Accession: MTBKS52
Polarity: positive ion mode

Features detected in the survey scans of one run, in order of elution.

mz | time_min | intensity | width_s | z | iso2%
1161.340 | 3.61 | 1.0e1 | 4 | - | -
111.987 | 3.62 | 1.6e1 | 8 | - | -
236.944 | 3.62 | 5.1e0 | 4 | - | -
112.966 | 3.63 | 1.3e1 | 4 | - | -
258.891 | 3.63 | 5.1e0 | 6 | - | -
114.976 | 3.64 | 1.5e1 | 6 | - | -
130.971 | 3.64 | 2.8e1 | 5 | - | -
130.165 | 3.64 | 1.9e1 | 4 | - | -
169.985 | 3.64 | 9.8e0 | 5 | - | -
449.114 | 3.66 | 1.9e1 | 4 | - | -
727.199 | 3.66 | 1.2e1 | 6 | - | -
115.970 | 3.67 | 1.1e1 | 7 | - | -
143.962 | 3.70 | 7.1e0 | 4 | - | -
201.013 | 3.72 | 2.2e1 | 9 | - | -
100.511 | 3.72 | 9.1e0 | 11 | - | -
145.937 | 3.73 | 1.4e1 | 3 | - | -
128.957 | 3.74 | 4.0e1 | 45 | - | -
110.024 | 3.74 | 1.1e1 | 4 | - | -
130.013 | 3.74 | 7.1e0 | 6 | - | -
107.075 | 3.75 | 7.1e0 | 4 | - | -
156.969 | 3.75 | 7.1e0 | 5 | - | -
130.004 | 3.75 | 5.1e0 | 5 | - | -
102.096 | 3.76 | 2.9e1 | 43 | - | -
408.188 | 3.77 | 3.8e1 | 3 | - | -
265.163 | 3.78 | 4.4e1 | 3 | - | -
608.604 | 3.79 | 3.2e1 | 3 | - | -
139.966 | 3.79 | 6.1e0 | 5 | - | -
616.148 | 3.79 | 5.4e0 | 4 | - | -
682.078 | 3.80 | 1.8e1 | 3 | - | -
683.074 | 3.80 | 1.7e1 | 4 | - | -
185.993 | 3.80 | 1.5e1 | 6 | - | -
308.539 | 3.81 | 5.1e0 | 6 | - | -
115.973 | 3.81 | 9.1e0 | 6 | - | -
112.018 | 3.83 | 1.1e1 | 4 | - | -
117.965 | 3.84 | 5.1e0 | 4 | - | -
156.975 | 3.85 | 6.1e0 | 4 | - | -
112.963 | 3.86 | 8.1e0 | 4 | - | -
584.172 | 3.86 | 3.4e1 | 3 | - | -
632.035 | 3.87 | 6.1e0 | 3 | - | -
140.989 | 3.88 | 5.1e0 | 4 | - | -
